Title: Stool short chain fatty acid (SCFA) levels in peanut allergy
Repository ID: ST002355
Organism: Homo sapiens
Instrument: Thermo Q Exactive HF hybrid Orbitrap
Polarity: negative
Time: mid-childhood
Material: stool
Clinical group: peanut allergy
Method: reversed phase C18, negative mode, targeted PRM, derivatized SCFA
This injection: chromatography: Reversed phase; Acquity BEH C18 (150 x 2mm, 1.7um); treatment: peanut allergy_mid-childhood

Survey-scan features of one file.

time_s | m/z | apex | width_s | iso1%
559 | 282.9368 | 1.7e4 | 13 | -
559 | 250.1451 | 1.2e4 | 10 | -
559 | 282.1099 | 1.2e4 | 3 | -
559 | 350.9244 | 9.6e3 | 4 | -
559 | 232.9982 | 6.2e3 | 2 | -
559 | 456.8797 | 5.3e3 | 2 | -
559 | 343.8677 | 1.3e4 | 12 | -
559 | 162.0190 | 1.2e4 | 2 | -
559 | 307.8565 | 1.1e4 | 11 | -
559 | 196.9408 | 9.8e3 | 8 | -
559 | 342.9481 | 7.0e3 | 10 | -
559 | 469.2274 | 6.7e3 | 2 | -
559 | 388.8746 | 6.1e3 | 8 | -
559 | 324.9431 | 6.0e3 | 9 | -
559 | 181.9314 | 1.7e4 | 12 | -
559 | 442.8948 | 1.5e4 | 11 | -
559 | 241.8827 | 1.2e4 | 10 | -
559 | 282.9501 | 1.0e4 | 11 | -
559 | 237.1014 | 8.0e3 | 2 | -
559 | 266.9243 | 1.2e4 | 11 | -
559 | 286.9703 | 1.1e4 | 11 | -
559 | 379.2345 | 9.0e3 | 11 | -
559 | 339.9113 | 8.6e3 | 4 | -
559 | 323.9009 | 7.1e3 | 9 | -
559 | 191.1074 | 7.0e3 | 10 | -
559 | 211.0974 | 6.3e3 | 9 | -
559 | 322.9047 | 5.5e3 | 8 | -
559 | 234.1582 | 5.4e3 | 10 | -
560 | 178.8149 | 2.0e4 | 12 | -
560 | 189.9208 | 1.7e4 | 13 | -
560 | 159.9787 | 1.4e4 | 11 | -
560 | 208.0614 | 1.3e4 | 11 | -
560 | 165.8938 | 1.3e4 | 10 | -
560 | 252.9969 | 1.2e4 | 10 | -
560 | 332.9954 | 1.2e4 | 2 | -
560 | 334.9932 | 9.0e3 | 3 | -
560 | 369.8615 | 9.0e3 | 10 | -
560 | 301.9348 | 6.9e3 | 9 | -
560 | 323.9098 | 6.8e3 | 10 | -
560 | 209.9211 | 5.9e3 | 7 | -
560 | 183.9127 | 5.5e3 | 8 | -
560 | 225.9157 | 5.4e3 | 8 | -
560 | 168.9196 | 5.2e3 | 2 | -
560 | 247.9239 | 1.7e4 | 12 | -
560 | 304.0921 | 7.7e3 | 2 | -
560 | 337.8896 | 1.1e4 | 11 | -
560 | 152.0345 | 9.7e3 | 6 | -
560 | 164.8969 | 6.6e3 | 3 | -
560 | 327.8975 | 6.6e3 | 10 | -
560 | 273.1713 | 5.9e3 | 3 | -
561 | 226.1529 | 1.1e4 | 6 | -
561 | 240.9111 | 9.8e3 | 10 | -
561 | 373.9058 | 9.3e3 | 7 | -
561 | 458.8626 | 7.3e3 | 11 | -
561 | 267.8484 | 6.8e3 | 10 | -
561 | 380.9234 | 6.3e3 | 3 | -
561 | 163.8967 | 3.0e4 | 11 | -
561 | 187.8732 | 6.0e3 | 7 | -
561 | 400.9101 | 5.7e3 | 8 | -
561 | 420.8603 | 5.0e3 | 2 | -
561 | 235.8617 | 1.3e4 | 5 | -
561 | 182.9212 | 1.3e4 | 3 | -
561 | 368.1661 | 1.1e4 | 3 | -
561 | 196.9216 | 1.1e4 | 11 | -
561 | 339.8852 | 8.9e3 | 11 | -
561 | 174.9259 | 7.4e3 | 10 | -
561 | 230.9000 | 6.5e3 | 9 | -
561 | 377.8445 | 5.6e3 | 9 | -
561 | 363.8894 | 5.3e3 | 3 | -
561 | 312.1725 | 5.3e3 | 9 | -
561 | 168.9233 | 5.1e3 | 7 | -
561 | 360.9749 | 5.1e3 | 2 | -
561 | 294.8856 | 8.9e3 | 8 | -
561 | 248.9189 | 6.9e3 | 10 | -
561 | 416.8476 | 6.2e3 | 9 | -
562 | 234.9120 | 2.5e4 | 12 | -
562 | 277.8771 | 8.7e3 | 10 | -
562 | 263.8897 | 6.1e3 | 9 | -
562 | 264.9096 | 5.3e3 | 9 | -
562 | 217.8655 | 2.2e4 | 11 | -
562 | 215.9301 | 2.0e4 | 3 | -
562 | 217.9281 | 2.0e4 | 3 | -
562 | 320.9042 | 1.1e4 | 11 | -
562 | 283.9473 | 6.1e3 | 9 | -
562 | 298.8878 | 5.5e3 | 7 | -
562 | 207.9759 | 5.1e3 | 3 | -
562 | 488.8296 | 1.3e4 | 11 | -
562 | 245.2304 | 1.2e4 | 6 | -
562 | 365.8899 | 6.8e3 | 3 | -
562 | 300.9196 | 6.8e3 | 9 | -
562 | 402.1870 | 1.5e4 | 2 | -
562 | 228.9029 | 7.5e3 | 10 | -
562 | 249.9194 | 5.7e3 | 9 | -
563 | 181.0162 | 1.0e4 | 4 | -
563 | 199.8982 | 8.0e3 | 10 | -
563 | 247.9626 | 6.2e3 | 9 | -
563 | 342.2139 | 2.8e4 | 5 | 21
563 | 261.8513 | 1.5e4 | 11 | -
563 | 293.8853 | 1.3e4 | 11 | -
563 | 255.9221 | 7.9e3 | 10 | -
563 | 219.9312 | 5.2e3 | 10 | -
563 | 207.9841 | 5.1e3 | 7 | -
563 | 316.8751 | 5.0e3 | 5 | -
563 | 174.9969 | 2.0e4 | 4 | -
563 | 205.8395 | 1.8e4 | 10 | -
563 | 235.9911 | 1.3e4 | 4 | -
563 | 321.1573 | 1.1e4 | 3 | -
563 | 246.9653 | 1.0e4 | 10 | -
563 | 292.9094 | 9.6e3 | 10 | -
563 | 243.0116 | 5.9e3 | 9 | -
563 | 466.9530 | 5.6e3 | 2 | -
563 | 287.9132 | 5.0e3 | 7 | -
563 | 410.8788 | 5.0e3 | 4 | -
564 | 332.0776 | 1.6e4 | 3 | -
564 | 265.8903 | 1.3e4 | 11 | -
564 | 224.9213 | 9.8e3 | 11 | -
564 | 415.1129 | 8.2e3 | 3 | -
564 | 321.9044 | 8.1e3 | 11 | -
564 | 461.0386 | 6.7e3 | 2 | -
564 | 467.0554 | 5.6e3 | 2 | -
564 | 429.8603 | 1.0e4 | 10 | -
564 | 476.0028 | 6.9e3 | 3 | -
565 | 180.9231 | 2.1e4 | 12 | -
565 | 174.9143 | 1.9e4 | 3 | -
565 | 277.9146 | 1.4e4 | 12 | -
565 | 261.8927 | 8.4e3 | 9 | -
565 | 199.8993 | 7.7e3 | 7 | -
565 | 197.9228 | 7.4e3 | 11 | -
565 | 348.8598 | 5.4e3 | 9 | -
565 | 232.9320 | 1.8e4 | 12 | -
565 | 207.8365 | 1.7e4 | 10 | -
565 | 160.9348 | 1.2e4 | 11 | -
565 | 182.9213 | 1.0e4 | 7 | -
565 | 318.9527 | 6.6e3 | 7 | -
565 | 350.8590 | 6.4e3 | 10 | -
565 | 295.8822 | 5.6e3 | 9 | -
565 | 166.0140 | 5.2e3 | 2 | -
565 | 212.9107 | 5.2e3 | 7 | -
565 | 307.8910 | 1.2e4 | 12 | -
565 | 309.8570 | 1.2e4 | 10 | -
565 | 265.8514 | 1.0e4 | 10 | -
565 | 368.8903 | 2.6e4 | 12 | -
565 | 437.8491 | 1.2e4 | 10 | -
565 | 210.9835 | 7.5e3 | 10 | -
565 | 191.0710 | 5.5e3 | 8 | -
566 | 431.1329 | 6.2e3 | 2 | -
566 | 215.8684 | 3.1e4 | 11 | -
566 | 221.9028 | 1.0e4 | 11 | -
566 | 286.9126 | 6.5e3 | 9 | -
566 | 269.9066 | 6.0e3 | 8 | -
566 | 363.0955 | 1.5e4 | 2 | -
566 | 403.8792 | 1.0e4 | 11 | -
566 | 271.9249 | 8.1e3 | 9 | -
566 | 216.9666 | 5.0e3 | 1 | -
567 | 490.0975 | 1.7e4 | 2 | 25
567 | 495.0892 | 1.1e4 | 3 | -
567 | 388.8920 | 7.9e3 | 10 | -
567 | 463.0786 | 7.7e3 | 3 | -
567 | 157.0499 | 7.5e3 | 11 | -
567 | 201.1130 | 6.1e3 | 9 | -
567 | 326.8550 | 5.2e3 | 5 | -
567 | 235.9911 | 1.4e4 | 4 | -
567 | 269.0859 | 1.3e4 | 3 | -
567 | 459.1281 | 1.2e4 | 5 | -
567 | 181.0162 | 9.9e3 | 4 | -
567 | 282.9540 | 8.6e3 | 9 | -
567 | 245.2297 | 6.2e3 | 4 | -
567 | 396.9905 | 5.1e3 | 1 | -
567 | 420.8421 | 2.3e4 | 15 | -
567 | 368.0870 | 1.9e4 | 3 | -
567 | 415.1382 | 1.2e4 | 2 | -
567 | 336.0763 | 9.4e3 | 3 | -
567 | 181.9170 | 7.8e3 | 10 | -
567 | 321.9431 | 6.1e3 | 10 | -
568 | 176.8167 | 1.2e4 | 11 | -
568 | 227.1290 | 1.2e4 | 3 | -
568 | 249.9640 | 2.6e4 | 13 | -
568 | 219.9500 | 1.5e4 | 11 | -
568 | 235.8617 | 1.3e4 | 2 | -
568 | 173.0814 | 9.8e3 | 12 | -
568 | 318.8755 | 8.0e3 | 2 | -
568 | 187.1336 | 6.8e3 | 4 | -
568 | 222.9836 | 6.4e3 | 9 | -
568 | 475.1784 | 1.2e4 | 2 | -
569 | 362.8763 | 2.5e4 | 13 | -
569 | 314.8745 | 1.1e4 | 11 | -
569 | 437.2766 | 1.0e4 | 3 | -
569 | 228.9637 | 8.4e3 | 3 | -
569 | 174.9144 | 2.4e4 | 8 | -
569 | 256.9553 | 2.2e4 | 13 | -
569 | 339.2004 | 2.1e4 | 10 | -
569 | 331.0201 | 1.6e4 | 2 | -
569 | 399.9206 | 1.5e4 | 2 | -
569 | 180.9294 | 1.4e4 | 3 | -
569 | 333.1058 | 1.3e4 | 1 | -
569 | 196.9467 | 8.0e3 | 5 | -
570 | 450.0385 | 2.4e4 | 5 | -
570 | 376.0142 | 2.7e4 | 5 | -
570 | 442.0046 | 1.9e4 | 5 | -
571 | 196.1168 | 2.8e4 | 4 | -
571 | 152.0458 | 2.5e4 | 5 | -
571 | 277.0148 | 2.2e4 | 2 | -
571 | 286.1260 | 2.1e4 | 3 | -
571 | 434.0284 | 1.7e4 | 3 | -
571 | 223.1280 | 2.8e4 | 4 | -
571 | 365.9852 | 2.8e4 | 5 | -
572 | 409.0364 | 3.0e4 | 5 | -
572 | 476.2353 | 2.9e4 | 3 | -
572 | 315.1396 | 2.7e4 | 5 | -
572 | 303.1165 | 2.6e4 | 5 | -
572 | 486.1750 | 2.3e4 | 3 | -
572 | 174.9966 | 2.2e4 | 10 | -
572 | 254.9170 | 2.1e4 | 3 | -
572 | 304.1425 | 2.7e4 | 4 | -
573 | 274.0785 | 1.8e4 | 1 | -
574 | 196.9452 | 8.5e3 | 2 | -
574 | 302.1087 | 1.6e4 | 2 | -
574 | 180.9297 | 1.0e4 | 2 | -
574 | 172.9820 | 6.4e3 | 14 | -
574 | 235.8630 | 1.3e4 | 4 | -
574 | 183.9127 | 6.2e3 | 5 | -
574 | 207.8780 | 5.1e3 | 2 | -
575 | 336.1764 | 3.0e4 | 5 | -
575 | 178.8149 | 1.4e4 | 16 | -
575 | 157.0863 | 5.8e3 | 43 | -
575 | 453.9274 | 5.7e3 | 19 | -
575 | 329.1269 | 1.8e4 | 3 | -
575 | 199.8979 | 7.2e3 | 65 | -
575 | 272.9546 | 6.4e3 | 12 | -
575 | 222.9836 | 5.8e3 | 5 | -
575 | 243.1480 | 5.2e3 | 2 | -
575 | 308.1568 | 1.4e4 | 8 | -
575 | 227.1289 | 1.2e4 | 5 | -
575 | 471.2430 | 9.9e3 | 3 | -
575 | 223.9020 | 7.5e3 | 3 | -
575 | 363.8894 | 5.6e3 | 17 | -
575 | 191.9286 | 5.6e3 | 7 | -
575 | 363.8764 | 5.5e3 | 3 | -
576 | 334.9119 | 6.5e3 | 24 | -
576 | 252.9241 | 2.7e4 | 5 | -
576 | 351.9013 | 8.0e3 | 3 | -
576 | 339.9115 | 7.6e3 | 2 | -
576 | 380.9235 | 5.9e3 | 6 | -
576 | 261.9201 | 5.7e3 | 32 | -
576 | 301.9348 | 5.6e3 | 28 | -
576 | 174.9966 | 2.1e4 | 13 | -
576 | 181.0157 | 1.0e4 | 11 | -
576 | 210.9369 | 6.5e3 | 7 | -
576 | 199.8977 | 5.3e3 | 5 | -
577 | 254.9212 | 5.4e3 | 6 | -
577 | 207.9842 | 5.3e3 | 12 | -
578 | 339.9106 | 5.5e3 | 4 | -
578 | 212.0200 | 5.5e3 | 61 | -
578 | 391.8975 | 5.4e3 | 11 | -
578 | 171.9802 | 1.1e4 | 3 | -
578 | 318.0624 | 8.7e3 | 5 | -
578 | 263.8898 | 6.2e3 | 30 | -
578 | 261.0996 | 5.6e3 | 2 | -
578 | 475.8607 | 5.4e3 | 7 | -
579 | 471.2198 | 7.1e3 | 3 | -
579 | 400.9101 | 7.2e3 | 75 | -
579 | 243.0107 | 5.6e3 | 11 | -
580 | 235.9904 | 1.4e4 | 12 | -
580 | 339.9116 | 7.5e3 | 5 | -
580 | 187.1336 | 7.0e3 | 34 | -
580 | 154.9180 | 6.4e3 | 32 | -
580 | 216.9665 | 6.2e3 | 3 | -
580 | 415.8675 | 5.6e3 | 24 | -
580 | 220.9129 | 5.5e3 | 30 | -
580 | 248.8873 | 5.6e3 | 11 | -
580 | 352.8728 | 5.3e3 | 59 | -
581 | 199.9360 | 7.2e3 | 23 | -
581 | 433.8375 | 5.0e3 | 19 | -
581 | 381.0888 | 1.1e4 | 3 | -
581 | 218.9703 | 5.6e3 | 8 | -
581 | 309.0999 | 1.4e4 | 3 | -
581 | 404.1632 | 5.5e3 | 2 | -
582 | 440.1333 | 2.4e4 | 3 | -
582 | 476.1101 | 9.0e3 | 2 | -
582 | 156.8947 | 5.5e3 | 15 | -
582 | 315.0742 | 1.8e4 | 3 | -
583 | 475.8606 | 5.4e3 | 11 | -
583 | 196.9465 | 8.1e3 | 9 | -
583 | 355.8559 | 6.6e3 | 14 | -
584 | 339.9121 | 8.3e3 | 7 | -
584 | 431.2295 | 1.1e4 | 2 | -
584 | 196.9464 | 7.0e3 | 4 | -
584 | 207.9186 | 6.5e3 | 8 | -
584 | 421.8429 | 5.2e3 | 4 | -
584 | 382.8621 | 5.1e3 | 11 | -
584 | 171.0195 | 5.0e3 | 9 | -
584 | 222.0885 | 2.2e4 | 3 | -
584 | 174.9141 | 2.0e4 | 7 | -
584 | 235.8617 | 1.4e4 | 9 | -
584 | 180.9292 | 1.0e4 | 9 | -
584 | 207.8777 | 5.3e3 | 17 | -
585 | 192.0411 | 3.1e4 | 3 | -
585 | 375.8444 | 6.0e3 | 38 | -
585 | 388.8745 | 5.6e3 | 6 | -
585 | 348.8598 | 5.5e3 | 18 | -
585 | 215.0098 | 2.3e4 | 1 | -
585 | 323.9388 | 5.0e3 | 16 | -
586 | 275.9066 | 5.9e3 | 71 | -
586 | 416.8476 | 6.1e3 | 78 | -
586 | 210.9295 | 5.6e3 | 5 | -
586 | 360.1734 | 2.3e4 | 2 | -
586 | 450.2257 | 8.4e3 | 3 | -
586 | 209.9212 | 5.8e3 | 20 | -
587 | 285.0482 | 8.7e3 | 3 | -
587 | 324.8593 | 6.3e3 | 57 | -
587 | 269.9066 | 5.8e3 | 65 | -
588 | 407.2811 | 7.3e3 | 2 | -
588 | 174.9967 | 1.8e4 | 5 | -
588 | 453.2868 | 1.8e4 | 3 | 35
588 | 235.9907 | 1.2e4 | 5 | -
588 | 181.0161 | 9.4e3 | 5 | -
588 | 159.9384 | 5.0e3 | 18 | -
589 | 190.0618 | 1.3e4 | 3 | -
589 | 242.8758 | 7.2e3 | 4 | -
589 | 234.0522 | 2.5e4 | 3 | -
590 | 297.0481 | 2.6e4 | 3 | 13
590 | 270.0293 | 1.5e4 | 3 | -
590 | 280.0579 | 8.3e3 | 3 | -
590 | 462.8799 | 6.6e3 | 41 | -
590 | 191.9312 | 5.9e3 | 5 | -
590 | 234.9765 | 5.0e3 | 3 | -
590 | 174.9142 | 1.8e4 | 4 | -
590 | 235.8623 | 1.2e4 | 7 | -
590 | 492.8066 | 5.1e3 | 13 | -
591 | 316.8878 | 5.3e3 | 9 | -
591 | 324.1399 | 5.1e3 | 2 | -
591 | 196.9467 | 8.1e3 | 18 | -
591 | 271.9023 | 6.8e3 | 23 | -
591 | 460.8578 | 5.4e3 | 44 | -
591 | 342.8735 | 5.0e3 | 2 | -
591 | 287.9132 | 5.2e3 | 18 | -
591 | 278.1342 | 5.1e3 | 3 | -
592 | 385.0912 | 1.4e4 | 3 | -
592 | 339.9121 | 9.1e3 | 5 | -
592 | 343.0466 | 1.8e4 | 3 | -
592 | 354.8964 | 5.4e3 | 7 | -
592 | 445.8325 | 5.0e3 | 4 | -
592 | 444.8920 | 5.6e3 | 29 | -
593 | 368.9776 | 1.3e4 | 3 | -
593 | 271.0863 | 8.5e3 | 3 | -
593 | 384.0822 | 8.0e3 | 3 | -
593 | 180.9305 | 6.2e3 | 2 | -
593 | 366.9797 | 2.0e4 | 3 | -
593 | 338.0766 | 1.8e4 | 3 | -
593 | 366.8881 | 6.7e3 | 16 | -
593 | 191.9295 | 5.3e3 | 8 | -
593 | 339.9124 | 9.0e3 | 4 | -
593 | 433.1288 | 5.5e3 | 19 | -
594 | 199.8990 | 7.9e3 | 76 | -
594 | 413.1477 | 6.5e3 | 2 | -
594 | 326.8550 | 5.0e3 | 13 | -
594 | 198.9223 | 5.6e3 | 4 | -
595 | 174.9968 | 2.0e4 | 6 | -
595 | 215.0098 | 2.0e4 | 2 | -
595 | 235.9908 | 1.4e4 | 6 | -
595 | 181.0160 | 1.0e4 | 6 | -
595 | 311.8525 | 7.0e3 | 28 | -
595 | 207.9185 | 5.4e3 | 4 | -
595 | 431.2295 | 7.2e3 | 3 | -
595 | 339.9087 | 6.9e3 | 1 | -
595 | 327.1144 | 1.1e4 | 3 | -
596 | 365.1411 | 2.0e4 | 21 | -
596 | 264.1186 | 1.8e4 | 3 | -
596 | 272.9547 | 5.1e3 | 14 | -
596 | 310.1242 | 1.4e4 | 3 | -
596 | 187.8732 | 5.7e3 | 15 | -
596 | 239.1289 | 5.6e3 | 22 | -
596 | 363.8894 | 5.3e3 | 2 | -
596 | 174.9143 | 2.0e4 | 3 | -
596 | 235.8616 | 1.3e4 | 3 | -
596 | 308.1258 | 6.9e3 | 3 | -
596 | 209.9212 | 5.4e3 | 6 | -
597 | 226.0293 | 6.1e3 | 2 | -
597 | 241.1448 | 5.7e3 | 6 | -
597 | 365.8899 | 6.8e3 | 2 | -
597 | 363.8766 | 6.5e3 | 49 | -
597 | 321.9431 | 6.1e3 | 14 | -
597 | 339.9124 | 9.7e3 | 4 | -
597 | 394.9766 | 7.9e3 | 22 | -
597 | 299.1494 | 8.7e3 | 21 | -
597 | 266.0787 | 6.3e3 | 3 | -
597 | 322.9048 | 6.1e3 | 65 | -
598 | 336.1764 | 2.0e4 | 6 | 29
598 | 374.1365 | 2.5e4 | 3 | 20
598 | 391.1270 | 2.2e4 | 2 | 19
598 | 364.1080 | 1.1e4 | 3 | -
598 | 331.0803 | 1.4e4 | 3 | -
598 | 239.0150 | 5.9e3 | 32 | -
599 | 298.1568 | 2.7e4 | 30 | -
599 | 251.1267 | 1.5e4 | 3 | -
599 | 180.9307 | 6.3e3 | 3 | -
599 | 176.8836 | 5.3e3 | 7 | -
599 | 277.9069 | 5.4e3 | 7 | -
599 | 164.8969 | 5.2e3 | 5 | -
600 | 219.8626 | 5.4e3 | 4 | -
